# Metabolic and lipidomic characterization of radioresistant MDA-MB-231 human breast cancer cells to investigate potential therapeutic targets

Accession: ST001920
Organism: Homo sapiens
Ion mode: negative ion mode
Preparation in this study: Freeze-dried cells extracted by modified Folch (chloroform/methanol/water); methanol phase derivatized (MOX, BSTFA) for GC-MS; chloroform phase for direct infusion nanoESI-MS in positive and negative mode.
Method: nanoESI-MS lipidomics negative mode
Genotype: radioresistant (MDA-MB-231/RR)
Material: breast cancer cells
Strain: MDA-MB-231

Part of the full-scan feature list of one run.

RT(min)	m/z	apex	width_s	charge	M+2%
0.08	606.5	5.3e3	8	-	-
0.08	863.6	4.8e3	2	-	-
0.08	776.6	3.7e3	9	-	-
0.08	783.4	3.1e3	5	-	-
0.08	618.1	3.0e3	10	-	-
0.08	509.1	5.5e3	5	-	-
0.08	592.2	5.1e3	7	-	-
0.08	567.5	4.0e3	9	-	-
0.08	832.7	4.0e3	7	-	-
0.08	831.7	3.3e3	2	-	-
0.09	567.1	5.6e3	12	-	-
0.09	761.6	5.4e3	3	1	-
0.09	865.5	2.9e3	5	-	-
0.09	761.0	5.7e3	1	-	-
0.09	749.6	3.9e3	6	-	-
0.09	578.6	3.7e3	2	-	-
0.09	614.7	3.7e3	3	-	-
0.09	605.9	3.0e3	5	-	-
0.09	600.4	2.9e3	1	-	-
0.09	1090.2	2.7e3	6	-	-
0.09	790.4	5.1e3	7	-	-
0.09	511.4	3.5e3	2	-	-
0.09	1036.7	2.8e3	11	-	-
0.09	1068.6	2.7e3	1	-	-
0.09	1088.3	2.7e3	6	1	-
0.09	616.1	6.9e3	9	-	-
0.09	807.0	6.2e3	2	-	-
0.09	568.2	6.1e3	5	-	-
0.09	578.4	5.7e3	3	1	-
0.09	534.4	4.8e3	2	-	-
0.09	1040.9	3.8e3	3	-	-
0.09	550.7	2.8e3	4	-	-
0.09	1035.2	2.8e3	4	-	-
0.09	804.4	2.8e3	3	-	-
0.09	811.5	2.7e3	8	-	-
0.09	750.6	4.2e3	6	-	-
0.09	637.0	2.9e3	2	-	-
0.09	1038.7	2.7e3	1	-	-
0.10	558.1	4.2e3	7	-	-
0.10	819.4	4.1e3	7	-	-
0.10	816.3	2.8e3	4	-	-
0.10	861.9	2.7e3	1	-	-
0.10	719.6	6.2e3	10	-	-
0.10	534.4	5.3e3	2	-	-
0.10	744.8	3.9e3	1	-	-
0.10	615.1	3.9e3	7	-	-
0.10	552.2	3.8e3	5	-	-
0.10	589.0	3.4e3	1	-	-
0.10	617.4	3.2e3	2	-	-
0.10	1089.1	2.9e3	2	1	-
0.10	507.1	2.8e3	6	-	-
0.10	1069.6	2.7e3	6	-	-
0.10	718.6	7.0e3	2	-	-
0.10	834.5	4.3e3	4	-	-
0.10	630.2	3.9e3	6	-	-
0.10	1061.5	3.1e3	6	-	-
0.10	1089.1	2.8e3	7	-	-
0.10	911.6	2.7e3	1	-	-
0.10	612.4	5.8e3	2	-	-
0.10	789.1	5.5e3	3	-	-
0.10	774.7	3.3e3	2	-	-
0.10	561.5	6.2e3	4	-	-
0.10	810.4	4.1e3	5	-	-
0.10	883.5	3.2e3	6	1	-
0.10	1042.8	3.0e3	7	-	-
0.10	1053.7	2.7e3	3	-	-
0.11	596.1	4.9e3	2	-	-
0.11	833.8	4.2e3	3	-	-
0.11	1066.8	3.9e3	23	-	-
0.11	1065.0	3.2e3	7	-	-
0.11	1032.8	2.9e3	3	-	-
0.11	1069.3	2.7e3	2	-	-
0.11	609.5	4.9e3	1	-	-
0.11	613.9	4.4e3	7	-	-
0.11	835.8	3.7e3	2	-	-
0.11	693.6	3.2e3	8	-	-
0.11	1034.7	2.9e3	1	-	-
0.11	635.3	2.9e3	2	-	-
0.11	812.5	2.8e3	11	-	-
0.11	1070.6	2.6e3	3	-	-
0.11	750.6	5.0e3	7	1	-
0.11	861.6	4.1e3	9	-	-
0.11	642.1	3.9e3	7	-	-
0.11	777.6	3.0e3	1	-	-
0.11	1086.2	2.9e3	8	-	-
0.11	589.6	2.8e3	3	-	-
0.11	773.7	2.7e3	9	-	-
0.11	624.3	2.7e3	11	-	-
0.11	887.6	6.8e3	5	-	-
0.11	631.1	4.4e3	4	-	-
0.11	1088.7	3.7e3	2	-	-
0.11	1040.5	3.7e3	6	-	-
0.11	1064.2	3.3e3	2	-	-
0.11	865.6	2.8e3	4	-	-
0.11	533.1	2.7e3	10	-	-
0.12	596.3	6.0e3	6	-	-
0.12	509.1	5.1e3	6	-	-
0.12	745.6	3.7e3	6	-	-
0.12	590.4	3.4e3	1	-	-
0.12	886.3	3.3e3	1	-	-
0.12	579.9	3.1e3	4	-	-
0.12	576.4	3.0e3	1	-	-
0.12	626.3	2.9e3	6	-	-
0.12	550.0	4.1e3	5	-	-
0.12	746.6	3.4e3	4	-	-
0.12	1066.5	4.7e3	8	-	-
0.12	538.5	4.5e3	3	-	-
0.12	722.6	3.6e3	3	1	-
0.12	624.0	3.2e3	10	-	-
0.12	776.7	3.1e3	7	-	-
0.12	751.6	3.1e3	7	-	-
0.12	533.9	2.7e3	8	-	-
0.12	863.6	5.7e3	3	-	-
0.12	784.0	4.8e3	12	-	-
0.12	1039.2	4.4e3	9	-	-
0.12	791.6	2.7e3	4	-	-
0.12	607.9	6.2e3	5	-	-
0.12	630.1	3.3e3	5	-	-
0.12	598.2	3.2e3	2	-	-
0.12	811.8	2.9e3	3	-	-
0.12	844.4	2.7e3	8	-	-
0.13	775.6	3.6e3	5	-	-
0.13	567.9	3.5e3	1	-	-
0.13	551.4	3.4e3	4	-	-
0.13	635.1	3.1e3	7	-	-
0.13	633.7	2.9e3	4	-	-
0.13	508.8	4.6e3	4	-	-
0.13	591.2	4.5e3	8	-	-
0.13	764.6	3.5e3	5	-	-
0.13	883.6	3.1e3	9	1	-
0.13	804.5	3.0e3	5	-	-
0.13	792.5	3.0e3	4	-	-
0.13	568.2	6.9e3	5	-	-
0.13	761.2	6.2e3	7	-	-
0.13	819.5	4.6e3	6	-	-
0.13	576.1	4.3e3	6	-	-
0.13	831.6	4.3e3	7	-	-
0.13	634.2	3.5e3	6	-	-
0.13	1068.8	3.5e3	7	-	-
0.13	549.3	3.3e3	7	-	-
0.13	539.8	3.2e3	7	-	-
0.13	1069.2	2.9e3	4	-	-
0.13	792.4	2.7e3	4	-	-
0.13	718.6	6.4e3	5	-	-
0.13	887.6	5.9e3	6	1	-
0.13	539.0	5.6e3	5	-	-
0.13	790.7	3.9e3	1	-	-
0.13	552.2	3.5e3	7	-	-
0.13	865.5	3.0e3	3	1	-
0.13	654.5	2.9e3	6	-	-
0.13	864.6	2.8e3	11	-	-
0.14	559.4	6.1e3	4	-	-
0.14	805.6	5.4e3	17	-	-
0.14	721.6	3.4e3	7	-	-
0.14	1036.5	2.7e3	2	1	-
0.14	583.2	6.1e3	1	-	-
0.14	612.3	5.8e3	1	-	-
0.14	597.4	4.2e3	3	-	-
0.14	600.0	3.6e3	6	-	-
0.14	577.2	3.3e3	12	-	-
0.14	1060.3	3.3e3	6	-	-
0.14	1012.1	2.8e3	2	-	-
0.14	639.2	2.8e3	9	-	-
0.14	561.5	5.3e3	2	-	-
0.14	590.0	4.4e3	7	-	-
0.14	616.8	4.4e3	4	-	-
0.14	774.6	4.2e3	3	-	-
0.14	540.2	3.2e3	12	-	-
0.14	617.7	2.9e3	6	-	-
0.14	607.5	5.4e3	2	-	-
0.15	863.6	5.5e3	6	1	-
0.15	595.6	4.0e3	2	-	-
0.15	630.6	3.1e3	2	-	-
0.15	1038.4	3.0e3	3	-	-
0.15	605.0	2.9e3	7	-	-
0.15	886.6	6.1e3	1	-	-
0.15	887.8	5.8e3	2	-	-
0.15	606.6	5.6e3	3	-	-
0.15	835.5	4.8e3	4	-	-
0.15	615.2	3.8e3	5	-	-
0.15	834.0	3.6e3	11	-	-
0.15	1043.3	3.1e3	2	-	-
0.15	1087.7	2.7e3	7	-	-
0.15	766.6	4.5e3	6	1	-
0.15	863.2	3.6e3	2	-	-
0.15	1041.4	3.3e3	8	-	-
0.15	833.9	2.6e3	1	-	-
0.15	596.1	6.5e3	6	-	-
0.15	749.6	3.9e3	6	-	-
0.15	834.7	3.9e3	4	1	-
0.15	818.7	3.9e3	1	-	-
0.15	810.5	3.6e3	12	-	-
0.16	578.4	5.4e3	4	-	-
0.16	1062.7	4.4e3	5	-	-
0.16	759.1	4.1e3	4	-	-
0.16	642.1	3.0e3	14	-	-
0.16	837.5	2.9e3	6	-	-
0.16	612.3	6.1e3	2	-	-
0.16	582.3	5.9e3	4	-	-
0.16	613.2	4.7e3	4	-	-
